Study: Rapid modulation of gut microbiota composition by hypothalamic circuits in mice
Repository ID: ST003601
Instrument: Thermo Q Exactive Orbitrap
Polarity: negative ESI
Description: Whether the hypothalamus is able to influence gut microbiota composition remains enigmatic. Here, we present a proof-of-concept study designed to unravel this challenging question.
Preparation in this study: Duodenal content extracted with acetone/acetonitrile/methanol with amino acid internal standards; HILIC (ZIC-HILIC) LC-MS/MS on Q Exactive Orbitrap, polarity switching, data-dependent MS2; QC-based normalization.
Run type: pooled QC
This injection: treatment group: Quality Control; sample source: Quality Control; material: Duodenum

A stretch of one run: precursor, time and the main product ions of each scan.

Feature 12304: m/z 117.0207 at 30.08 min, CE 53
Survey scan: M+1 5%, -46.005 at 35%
50.0083[0.125]
73.0297[1.000]
90.0101[0.142]
99.9270[0.487]
117.0209[0.263]

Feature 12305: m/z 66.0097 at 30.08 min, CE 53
56.0307[0.017]
62.8970[0.015]
66.0098[1.000]

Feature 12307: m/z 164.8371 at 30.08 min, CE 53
61.9885[1.000]
101.0387[0.446]
164.8377[0.686]

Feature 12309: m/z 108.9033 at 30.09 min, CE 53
68.9091[0.331]
70.8074[0.381]
75.0238[0.353]
91.9901[1.000]

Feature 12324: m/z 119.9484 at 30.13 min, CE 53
61.9883[1.000]

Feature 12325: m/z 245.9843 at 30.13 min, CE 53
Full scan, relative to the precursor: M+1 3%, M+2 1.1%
61.9883[1.000]

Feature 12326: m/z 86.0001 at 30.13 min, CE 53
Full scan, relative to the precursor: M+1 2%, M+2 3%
82.5219[0.069]
83.3398[0.048]
86.0002[1.000]

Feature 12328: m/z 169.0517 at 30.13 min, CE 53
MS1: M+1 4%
75.9124[0.366]
85.0299[0.667]
91.9889[1.000]
91.9939[0.509]
107.9981[0.417]
130.9948[0.383]

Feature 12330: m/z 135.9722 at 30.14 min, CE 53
61.9884[1.000]
62.8837[0.059]
79.9579[0.072]
85.0256[0.064]
89.0850[0.069]
135.9718[0.140]

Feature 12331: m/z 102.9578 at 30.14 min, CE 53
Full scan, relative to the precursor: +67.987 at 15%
56.5955[0.600]
61.9882[1.000]
66.7083[0.590]
91.9893[0.991]

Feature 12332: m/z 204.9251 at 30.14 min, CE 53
61.9884[1.000]
64.3377[0.105]
76.5140[0.099]
85.9589[0.108]
91.9904[0.155]
94.8352[0.098]
111.1915[0.100]
121.4971[0.103]
131.3796[0.096]
190.7556[0.103]

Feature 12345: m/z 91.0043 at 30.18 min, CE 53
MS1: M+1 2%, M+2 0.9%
54.7753[0.948]
55.1826[0.899]
55.3738[0.972]
60.4416[0.968]
63.0576[0.983]
70.4442[0.996]
87.5721[1.000]

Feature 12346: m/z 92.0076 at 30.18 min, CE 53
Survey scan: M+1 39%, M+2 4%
52.9552[0.802]
55.0372[1.000]
58.9918[0.822]
65.8960[0.804]

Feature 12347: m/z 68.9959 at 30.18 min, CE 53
51.5460[1.000]
55.6199[0.949]

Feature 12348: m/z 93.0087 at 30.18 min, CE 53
65.0146[0.969]
65.9987[0.271]
93.0105[1.000]

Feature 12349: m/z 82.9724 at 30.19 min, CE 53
50.7245[0.797]
52.1268[0.768]
54.3759[0.711]
58.3873[1.000]
68.4692[0.784]
72.9259[0.921]

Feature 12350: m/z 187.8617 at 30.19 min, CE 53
61.9883[1.000]
71.9300[0.138]
91.9903[0.207]
101.1305[0.148]
141.8698[0.360]
159.8798[0.317]
181.9007[0.150]

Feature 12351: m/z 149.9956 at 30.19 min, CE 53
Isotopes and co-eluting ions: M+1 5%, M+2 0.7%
69.0622[0.593]
91.9890[1.000]
117.0047[0.657]
128.0467[0.631]

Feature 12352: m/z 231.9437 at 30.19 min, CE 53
51.9179[0.048]
57.0195[0.052]
61.9883[1.000]
64.8837[0.053]
73.0508[0.054]
91.9908[0.182]
99.9269[0.098]
215.0175[0.089]

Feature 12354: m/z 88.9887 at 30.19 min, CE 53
60.0846[1.000]
67.0951[0.972]
74.9338[0.982]

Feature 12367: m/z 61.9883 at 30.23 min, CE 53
61.9884[1.000]

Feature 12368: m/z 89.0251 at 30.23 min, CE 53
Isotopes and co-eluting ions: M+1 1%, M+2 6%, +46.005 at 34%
68.7511[0.084]
87.4356[0.089]
89.0252[1.000]

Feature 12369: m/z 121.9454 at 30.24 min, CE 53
50.1951[0.023]
61.9883[1.000]
77.7880[0.026]
79.4328[0.025]
80.9723[0.028]
84.1400[0.024]

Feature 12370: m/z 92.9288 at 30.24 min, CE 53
65.0145[0.732]
65.9985[0.281]
92.9288[1.000]

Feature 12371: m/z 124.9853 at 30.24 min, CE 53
56.5420[0.036]
61.9883[1.000]
73.8491[0.041]
95.0672[0.040]
96.9613[0.063]

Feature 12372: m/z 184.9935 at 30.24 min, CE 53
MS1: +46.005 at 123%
68.9959[1.000]
91.9891[0.300]
91.9936[0.236]
161.0346[0.191]

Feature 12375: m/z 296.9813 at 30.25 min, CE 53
57.9111[0.261]
68.9962[1.000]
73.9394[0.252]
91.9905[0.500]
114.0663[0.305]

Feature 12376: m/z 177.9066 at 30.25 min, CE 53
58.9724[0.145]
61.9884[1.000]
62.9600[0.163]
145.8870[0.185]
151.1662[0.171]

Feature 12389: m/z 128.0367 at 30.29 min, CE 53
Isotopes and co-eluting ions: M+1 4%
50.4627[0.095]
55.3614[0.093]
55.5168[0.104]
59.0768[0.104]
59.8745[0.104]
74.0889[0.137]
86.7006[0.125]
102.7206[0.114]
128.0369[1.000]

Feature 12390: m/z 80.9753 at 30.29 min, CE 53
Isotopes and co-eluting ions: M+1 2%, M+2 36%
54.0933[0.816]
57.0519[1.000]
60.8608[0.928]
69.7329[0.901]

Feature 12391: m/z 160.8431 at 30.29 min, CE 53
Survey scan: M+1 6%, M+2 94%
61.8076[0.214]
66.8342[0.250]
76.5684[0.232]
91.9898[0.323]
103.0839[0.257]
115.7397[0.265]
140.3212[0.298]
160.8436[1.000]

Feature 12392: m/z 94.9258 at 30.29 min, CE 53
52.1264[0.286]
57.2365[0.256]
59.3181[0.279]
59.7201[0.298]
62.1888[0.280]
62.2349[0.295]
66.3628[0.368]
70.4065[0.313]
91.9897[0.628]
94.9260[1.000]

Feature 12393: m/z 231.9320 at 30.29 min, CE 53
55.8951[0.064]
61.9883[1.000]
89.9216[0.088]
91.9907[0.134]
99.9269[0.203]
115.9221[0.088]

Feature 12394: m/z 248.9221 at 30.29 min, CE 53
61.9884[0.371]
85.9217[0.321]
87.9386[0.303]
91.9882[0.322]
99.9271[1.000]
204.1977[0.311]
210.2107[0.318]
225.7972[0.295]

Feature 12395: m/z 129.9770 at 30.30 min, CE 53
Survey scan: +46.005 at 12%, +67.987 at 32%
61.9883[1.000]
88.0414[0.113]
91.9891[0.158]
91.9940[0.130]

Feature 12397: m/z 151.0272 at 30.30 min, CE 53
56.2753[0.438]
68.2359[0.431]
70.9520[0.516]
91.9913[1.000]
151.0278[0.588]

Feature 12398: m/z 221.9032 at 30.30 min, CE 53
50.9146[0.321]
90.1175[0.422]
91.9919[1.000]
142.8857[0.471]

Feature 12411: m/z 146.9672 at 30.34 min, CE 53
61.9884[1.000]

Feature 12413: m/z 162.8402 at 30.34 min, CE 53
54.9484[0.027]
58.8952[0.027]
61.9883[1.000]
67.9811[0.028]
91.9900[0.035]
108.9268[0.030]
162.8409[0.126]

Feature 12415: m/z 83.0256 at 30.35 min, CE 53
68.7528[0.120]
70.3989[0.127]
83.0255[1.000]

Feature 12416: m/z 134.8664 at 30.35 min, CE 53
55.0427[0.092]
64.9189[0.103]
65.0146[0.324]
66.0098[0.103]
89.0255[0.116]
91.9915[0.176]
92.0263[0.473]
99.9269[0.134]
134.8669[1.000]

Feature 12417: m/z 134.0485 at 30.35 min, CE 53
90.9719[0.279]
91.9911[0.636]
104.0096[0.292]
107.0381[0.406]
129.0072[0.286]
134.0489[1.000]

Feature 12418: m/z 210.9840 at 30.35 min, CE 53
51.6093[0.703]
54.1637[0.705]
57.6562[0.773]
68.9961[0.999]
95.2361[0.875]
113.8983[0.856]
130.4129[0.869]
167.6400[1.000]

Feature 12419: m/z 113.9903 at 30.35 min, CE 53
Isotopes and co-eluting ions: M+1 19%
64.9957[0.381]
68.9960[1.000]
69.9994[0.546]
91.9896[0.382]
93.1252[0.333]
102.0481[0.356]

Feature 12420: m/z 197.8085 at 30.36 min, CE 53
61.9883[0.942]
66.7088[0.271]
85.6156[0.331]
86.7615[0.309]
90.7905[0.286]
91.9934[0.580]
162.8406[1.000]

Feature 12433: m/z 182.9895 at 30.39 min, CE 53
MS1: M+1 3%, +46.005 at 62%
68.9958[1.000]
112.9871[0.265]

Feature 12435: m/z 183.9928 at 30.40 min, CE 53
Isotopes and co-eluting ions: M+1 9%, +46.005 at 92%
68.9959[1.000]
69.9993[0.396]
91.9905[0.046]
112.9872[0.084]
113.9903[0.188]
114.8910[0.032]

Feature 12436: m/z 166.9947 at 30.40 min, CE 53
61.0434[0.208]
62.0137[0.198]
68.9959[1.000]
82.0967[0.240]
91.9903[0.256]
95.9498[0.202]
142.0301[0.209]

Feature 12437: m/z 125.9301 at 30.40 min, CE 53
65.9985[0.799]
67.1008[0.512]
91.9893[0.927]
96.9945[0.670]
125.9305[1.000]

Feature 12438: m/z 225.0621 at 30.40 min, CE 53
56.0784[0.390]
91.9923[1.000]
180.9827[0.678]
189.9443[0.563]
201.9749[0.528]
217.1718[0.552]

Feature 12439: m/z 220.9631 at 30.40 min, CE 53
52.9389[0.260]
61.9884[1.000]
68.9959[0.683]
101.9904[0.296]

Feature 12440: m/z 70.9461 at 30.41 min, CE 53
68.8280[1.000]

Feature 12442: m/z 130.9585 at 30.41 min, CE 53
87.8581[0.739]
91.9907[1.000]

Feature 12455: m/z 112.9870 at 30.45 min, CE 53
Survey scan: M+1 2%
68.9958[1.000]
112.9874[0.037]

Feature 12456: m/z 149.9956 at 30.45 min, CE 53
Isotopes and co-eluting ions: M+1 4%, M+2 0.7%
106.0059[0.528]
129.9534[0.175]
146.9531[0.165]
149.9954[1.000]

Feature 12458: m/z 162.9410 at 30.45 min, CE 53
52.0775[0.027]
61.9883[1.000]
131.9343[0.032]

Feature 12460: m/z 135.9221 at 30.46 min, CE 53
61.9884[1.000]
71.0671[0.051]
91.9919[0.069]
115.0402[0.057]

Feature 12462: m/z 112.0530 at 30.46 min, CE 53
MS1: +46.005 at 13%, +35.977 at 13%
72.3953[0.262]
81.9053[0.315]
112.0531[1.000]

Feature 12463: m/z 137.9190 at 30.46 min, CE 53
50.7956[0.136]
54.4358[0.133]
61.9883[1.000]
79.8423[0.171]
91.9901[0.175]
95.0143[0.158]
96.6529[0.167]
126.5812[0.148]

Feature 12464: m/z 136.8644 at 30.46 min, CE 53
54.5939[0.256]
54.8542[0.245]
56.5951[0.276]
65.9985[0.657]
79.9576[0.339]
102.2375[0.302]
110.5658[0.266]
111.6849[0.282]
122.5917[0.312]
136.8643[1.000]
